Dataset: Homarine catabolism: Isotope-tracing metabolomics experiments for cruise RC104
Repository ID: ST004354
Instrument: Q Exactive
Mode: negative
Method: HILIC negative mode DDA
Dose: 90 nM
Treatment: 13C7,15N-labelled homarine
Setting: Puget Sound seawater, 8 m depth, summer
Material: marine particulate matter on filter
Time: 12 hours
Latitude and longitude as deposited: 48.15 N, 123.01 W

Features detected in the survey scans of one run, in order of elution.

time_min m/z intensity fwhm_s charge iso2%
7.22 173.0823 3.3e4 9 - -
7.22 114.0184 3.0e4 22 - -
7.22 177.0772 2.9e4 11 - -
7.22 149.0458 2.7e4 26 - -
7.22 187.0616 2.3e4 16 - -
7.22 156.0556 2.2e4 18 - -
7.22 90.0084 2.2e4 29 - -
7.22 198.0778 2.1e4 4 - -
7.22 294.9032 1.8e4 61 - -
7.22 123.0188 1.8e4 13 - -
7.22 211.7862 1.6e4 50 - -
7.22 164.0455 1.6e4 11 - -
7.22 119.0603 1.6e4 11 - -
7.22 119.0238 1.5e4 28 - -
7.22 172.0618 1.5e4 8 - -
7.22 138.0296 1.5e4 12 - -
7.25 61.0169 7.5e4 17 - -
7.25 137.0345 2.9e4 13 - -
7.25 212.1238 1.8e4 26 - -
7.27 212.0170 5.5e4 56 - -
7.27 212.1324 4.1e4 20 - -
7.27 96.0077 2.4e4 6 - -
7.27 61.0023 2.2e4 49 - -
7.27 100.9448 2.1e4 17 - -
7.27 118.9408 2.0e4 55 - -
7.27 94.9916 1.4e4 51 - -
7.27 123.6782 1.3e4 17 - -
7.29 211.2790 5.8e4 20 - -
7.31 61.0166 6.9e4 14 - -
7.31 61.0363 5.0e4 10 - -
7.31 215.0820 2.3e4 32 - -
7.31 262.9033 1.8e4 63 - -
7.31 212.3619 1.7e4 39 - -
7.31 124.0004 1.4e4 41 - -
7.33 80.0104 5.4e4 97 - -
7.33 61.0359 3.6e4 13 - -
7.33 212.0188 3.6e4 13 - -
7.33 212.0258 2.0e4 13 - -
7.33 61.0035 1.8e4 20 - -
7.33 238.1275 1.8e4 16 - -
7.33 127.0501 1.6e4 21 - -
7.33 173.0460 1.6e4 8 - -
7.33 84.0190 1.3e4 10 - -
7.35 136.0504 7.1e4 14 - -
7.35 157.0510 5.5e4 7 - -
7.35 95.0237 4.1e4 14 - -
7.35 211.9117 3.5e4 15 - -
7.35 113.0344 2.2e4 26 - -
7.35 66.0084 2.2e4 7 - -
7.35 101.0343 1.6e4 7 - -
7.35 87.0074 1.4e4 26 - -
7.35 206.9365 1.3e4 31 - -
7.38 134.0348 7.8e4 17 - -
7.38 91.0207 6.2e4 100 - -
7.38 86.0234 5.8e4 30 - -
7.38 111.0551 5.7e4 13 - -
7.38 138.0661 5.7e4 6 - -
7.38 68.0129 5.6e4 7 - -
7.38 110.0347 5.1e4 15 - -
7.38 283.1296 4.6e4 30 - -
7.38 96.0554 4.2e4 22 - -
7.38 121.0395 3.2e4 22 - -
7.38 134.0712 2.6e4 8 - -
7.38 146.0236 2.2e4 65 - -
7.38 165.0772 1.9e4 22 - -
7.38 161.0822 1.9e4 25 - -
7.38 132.0191 1.9e4 28 - -
7.38 135.0665 1.6e4 8 - -
7.38 133.0589 1.3e4 26 - -
7.38 190.0725 1.3e4 8 - -
7.42 212.1228 1.8e4 161 - -
7.44 109.0758 1.5e4 10 - -
7.44 211.0664 1.3e4 12 - -
7.46 118.0398 4.7e4 10 - -
7.46 76.9900 4.2e4 18 - -
7.46 105.9881 3.2e4 112 - -
7.46 198.0780 2.0e4 12 - -
7.46 172.0619 2.0e4 20 - -
7.46 133.0395 1.6e4 20 - -
7.46 194.9050 1.5e4 114 - -
7.46 135.0552 1.3e4 34 - -
7.48 212.8741 5.9e4 12 - -
7.48 189.0773 2.5e4 16 - -
7.48 158.9553 1.4e4 12 - -
7.48 157.0104 1.3e4 15 - -
7.50 130.0861 5.7e4 35 - -
7.50 78.9175 3.5e4 10 - -
7.52 132.9831 4.4e4 15 - -
7.55 235.9531 2.4e4 86 - -
7.57 246.9294 5.0e4 67 - -
7.57 168.0491 2.9e4 37 - -
7.57 169.0973 2.8e4 77 - -
7.59 75.9933 3.8e4 34 - -
7.59 61.0205 1.5e4 33 - -
7.59 292.1916 1.5e4 60 - -
7.61 61.0360 3.9e4 10 - -
7.61 312.9014 1.4e4 22 - -
7.63 248.9728 2.0e4 43 - -
7.63 181.9580 1.7e4 78 - -
7.63 174.9734 1.3e4 10 - -
